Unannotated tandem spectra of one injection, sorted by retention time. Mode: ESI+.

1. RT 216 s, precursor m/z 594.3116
#Mass	I
594.308	100
566.858	6
536.242	12
534.297	7
432.192	6
184.070	23
104.107	70

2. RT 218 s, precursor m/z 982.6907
#Mass	I
819.889	3
764.414	9
534.296	6
530.395	8
529.403	16
509.305	6
497.400	4
497.349	20
496.339	100
235.145	7
89.058	6

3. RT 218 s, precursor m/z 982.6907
#Mass	I
844.484	6
530.399	10
529.398	32
528.392	5
496.339	100
184.074	6

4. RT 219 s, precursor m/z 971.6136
#Mass	I
971.609	17
912.181	6
519.322	17
518.322	100
459.246	6
105.110	6

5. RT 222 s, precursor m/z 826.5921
#Mass	I
826.592	100
810.557	14
809.558	13
309.188	10
221.140	13
89.058	27

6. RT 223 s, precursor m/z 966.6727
#Mass	I
966.682	45
907.435	6
893.450	5
488.355	13
487.405	7
487.351	94
486.340	34
481.313	11
480.308	100
463.298	9
62.060	11

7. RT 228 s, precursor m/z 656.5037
#Mass	I
656.505	13
648.985	14
640.459	22
574.322	12
534.298	40
495.161	15
184.072	28
159.137	13
157.121	100
146.979	17

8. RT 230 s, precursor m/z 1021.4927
#Mass	I
1021.483	100
842.442	5
777.112	5
574.401	9
548.302	10
175.133	18
173.156	19
101.060	7

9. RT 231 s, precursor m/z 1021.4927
#Mass	I
1021.485	100
1004.753	15
174.157	7
173.160	8
86.098	19

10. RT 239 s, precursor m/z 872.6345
#Mass	I
872.633	100
863.412	21
856.606	5
706.141	5
530.107	14
309.280	25

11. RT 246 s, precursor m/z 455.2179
#Mass	I
374.217	30
373.211	100
314.279	14
105.106	7

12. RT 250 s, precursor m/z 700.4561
#Mass	I
700.452	100
647.490	16
641.417	18
640.239	27
542.261	9
536.288	13
517.388	15
374.211	5
373.832	7
341.938	25
184.072	46

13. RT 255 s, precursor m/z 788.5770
#Mass	I
770.529	7
673.578	18
656.572	9
655.568	100
638.550	9
637.553	40
546.356	3
542.261	6
471.232	7
433.173	3
397.821	3
381.318	4
271.260	14
253.190	6
171.114	10
135.117	8
116.078	9

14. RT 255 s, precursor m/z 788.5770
#Mass	I
771.590	5
771.546	6
736.516	2
709.612	6
708.613	15
691.581	12
673.589	5
657.395	3
657.242	6
656.558	7
655.565	100
637.550	3
487.111	4
313.311	10

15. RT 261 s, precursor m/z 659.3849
#Mass	I
659.378	7
606.480	3
357.161	100
355.109	7
341.190	8
303.190	9
247.115	7
133.085	9
128.151	12
125.133	14

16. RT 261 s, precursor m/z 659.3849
#Mass	I
659.381	57
642.915	8
642.490	8
579.749	4
577.345	25
357.158	100
342.187	10
341.184	10
217.118	8
89.061	21

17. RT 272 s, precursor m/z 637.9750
#Mass	I
629.966	32
629.458	79
621.482	12
502.811	28
470.322	11
395.138	17
385.362	22
303.760	11
265.165	23
243.148	42
177.110	46
90.060	35
89.092	3
89.059	100

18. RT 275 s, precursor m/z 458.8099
#Mass	I
458.813	25
376.933	17
301.253	16
184.075	100
135.090	26
107.084	41
86.098	34

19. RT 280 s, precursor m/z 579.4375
#Mass	I
579.435	100
387.047	4
301.210	59
105.070	8

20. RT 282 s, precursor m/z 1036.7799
#Mass	I
1036.767	100
295.224	28

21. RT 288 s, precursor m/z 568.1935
#Mass	I
461.948	18
430.093	4
429.091	56
416.033	12
415.027	9
356.073	11
355.069	26
341.017	9
297.084	22
281.052	100

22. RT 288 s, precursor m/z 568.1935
#Mass	I
504.103	12
503.107	48
416.035	26
415.034	28
401.981	5
379.298	20
372.102	13
371.102	100
355.073	11
298.080	20
297.085	12
281.052	34
217.122	10
147.064	32

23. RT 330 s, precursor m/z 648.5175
#Mass	I
613.487	28
484.177	84
480.239	40
335.256	100

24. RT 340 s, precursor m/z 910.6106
#Mass	I
876.179	9
875.518	12
875.439	6
853.563	51
853.375	5
852.550	100
651.537	20
429.088	25
415.027	7
355.072	20
281.053	31
266.998	10
221.081	5

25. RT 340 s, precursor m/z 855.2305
#Mass	I
712.480	5
697.418	3
631.408	3
590.380	4
431.089	4
430.088	4
374.104	4
371.092	2
360.072	3
358.071	8
357.068	9
356.068	4
355.070	6
354.126	2
342.019	2
300.082	7
283.049	5
223.076	3
186.076	5
185.078	25
184.074	100
149.059	3
124.997	3
86.095	5

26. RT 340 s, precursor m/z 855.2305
#Mass	I
820.215	5
672.467	3
660.415	4
506.098	9
505.112	8
452.238	3
449.116	2
448.122	3
432.088	6
431.080	5
374.097	10
373.099	17
370.121	3
360.062	4
357.068	4
356.067	12
355.064	9
225.078	3
223.081	4
221.082	14
187.081	7
186.076	17
185.077	24
184.073	100
124.996	5
65.038	4

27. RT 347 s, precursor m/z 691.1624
#Mass	I
434.084	25
433.102	19
432.085	8
430.088	40
388.952	10
375.104	13
374.096	39
373.098	5
360.062	73
359.064	87
358.067	100
357.066	79
355.067	9
300.075	19
283.053	32
281.049	38
270.993	19
268.001	21
226.067	13
225.063	16
224.060	42
223.060	65
209.034	6
73.048	14

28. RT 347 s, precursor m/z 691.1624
#Mass	I
432.094	14
431.078	13
429.088	8
375.098	6
373.100	34
372.102	33
358.073	11
357.065	100
355.065	6
299.075	11
285.049	12
284.053	24
223.062	18
204.183	17
87.043	23

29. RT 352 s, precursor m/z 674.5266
#Mass	I
621.543	17
466.401	12
433.093	8
401.263	12
383.257	17
339.287	14
313.272	4
238.251	12
222.084	10
201.160	62
184.073	100
133.086	17

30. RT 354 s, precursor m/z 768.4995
#Mass	I
768.493	67
726.988	3
710.414	5
709.422	16
625.513	8
184.074	100
164.187	4
86.098	10

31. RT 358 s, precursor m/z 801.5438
#Mass	I
798.540	15
777.520	8
743.947	3
743.461	100
619.473	93
490.289	9
487.224	4
400.983	6
313.180	12
221.085	3
147.063	15
146.978	10
86.098	32
67.054	14

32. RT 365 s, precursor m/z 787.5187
#Mass	I
787.518	14
744.463	9
648.395	3
647.503	100
646.482	5
547.481	3
355.074	4
319.261	5
283.168	3
283.032	2
221.084	9
203.180	5
184.072	23
166.061	7
164.007	7
157.099	7
133.097	9
95.083	2

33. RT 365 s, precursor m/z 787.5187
#Mass	I
787.511	42
744.469	10
728.465	11
681.133	3
647.506	100
645.482	3
508.286	4
415.036	6
385.266	5
164.008	7
107.086	4
81.071	5

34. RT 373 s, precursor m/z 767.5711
#Mass	I
627.513	5
626.512	100
625.510	13
624.903	7
624.504	38
623.498	3
239.238	7
185.075	10
184.071	77
179.169	7
148.120	12
119.084	8
71.087	17

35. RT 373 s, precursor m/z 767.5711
#Mass	I
767.572	100
758.733	4
627.521	2
626.513	59
625.511	9
624.504	22
185.075	16
184.072	88
71.086	5

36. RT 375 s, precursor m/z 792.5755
#Mass	I
792.587	43
781.559	6
734.474	3
651.527	95
650.524	6
649.516	14
623.502	6
609.475	4
356.282	4
201.165	7
184.073	100
184.050	4
183.816	5
95.084	5

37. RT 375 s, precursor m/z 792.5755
#Mass	I
792.578	100
780.546	7
775.564	10
754.527	5
652.518	17
651.526	79
650.526	17
649.521	11
464.293	4
184.075	70
95.087	14

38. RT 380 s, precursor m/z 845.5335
#Mass	I
845.534	5
834.493	6
828.456	5
787.467	41
786.507	20
203.095	9
184.073	100

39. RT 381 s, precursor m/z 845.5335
#Mass	I
845.525	25
788.335	10
787.464	55
415.120	15
184.074	100

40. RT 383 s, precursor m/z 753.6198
#Mass	I
753.614	100
613.518	1
185.079	2
184.074	46
125.001	2
104.106	1
87.099	1

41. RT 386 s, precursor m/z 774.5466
#Mass	I
756.536	4
715.456	15
633.519	6
503.106	12
464.301	8
430.094	5
429.087	8
390.276	38
386.277	30
385.273	100
372.103	15
355.069	29
309.223	6
305.284	16
281.049	25
221.085	6
186.075	6
185.078	43
184.226	2
184.073	75
133.047	15
95.086	10
81.069	7

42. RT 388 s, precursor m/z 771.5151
#Mass	I
761.589	11
760.577	26
728.471	2
723.502	5
713.444	5
492.334	6
196.073	11
184.073	100
124.999	5

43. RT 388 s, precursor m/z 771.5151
#Mass	I
761.584	37
760.584	100
723.507	29
184.074	60

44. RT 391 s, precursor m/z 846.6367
#Mass	I
846.632	100
788.609	13
184.074	33

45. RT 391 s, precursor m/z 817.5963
#Mass	I
760.585	22
677.550	100
676.526	11
462.953	5
385.125	4
342.020	8
243.094	4
184.072	71
183.116	4
164.009	9
105.069	12
97.063	6
69.067	3

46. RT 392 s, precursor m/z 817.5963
#Mass	I
760.587	24
759.529	8
677.550	100
676.535	6
490.330	9
201.160	12
184.075	10

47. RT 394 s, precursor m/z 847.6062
#Mass	I
686.509	4
519.136	5
445.118	26
430.161	3
429.089	22
423.933	3
371.101	42
355.069	73
341.020	24
297.085	11
281.051	21
266.997	6
234.178	7
223.060	4
221.083	9
184.073	100
147.064	8
73.046	9

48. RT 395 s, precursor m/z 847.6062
#Mass	I
847.599	11
741.185	6
569.332	3
519.142	24
503.107	18
445.121	71
429.090	21
371.101	100
355.070	37
297.081	25
281.053	11
221.083	8
184.073	26

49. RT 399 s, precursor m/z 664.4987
#Mass	I
664.498	100
609.402	3
608.394	39
607.398	3
553.336	7
552.810	1
552.333	37
551.329	16
497.273	1
496.268	35
495.265	17
440.208	9
439.211	4
383.146	3
355.062	3
352.237	3
351.231	4
328.078	1
314.307	2
173.156	1
105.070	3
73.045	2

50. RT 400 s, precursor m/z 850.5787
#Mass	I
850.580	100
842.586	3
791.504	36
768.594	19
710.496	11
685.002	9
667.507	7
463.341	4
445.120	9
430.093	2
372.101	13
356.067	7
343.017	15
296.103	6
225.067	3
184.074	70
162.956	8

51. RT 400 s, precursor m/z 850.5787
#Mass	I
839.512	12
791.506	11
768.590	11
710.775	36
689.574	8
653.544	17
522.042	8
447.119	49
445.119	100
416.012	30
371.101	20
343.010	15
301.161	25
282.048	22
281.049	30
256.217	15
184.073	56
162.953	22
147.069	13
73.046	52

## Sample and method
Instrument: 6560 Q-TOF LC/MS
Study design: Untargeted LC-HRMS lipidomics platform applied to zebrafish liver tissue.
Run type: pooled QC
Dataset: Lipidomics of zebrafish liver tissues
MassIVE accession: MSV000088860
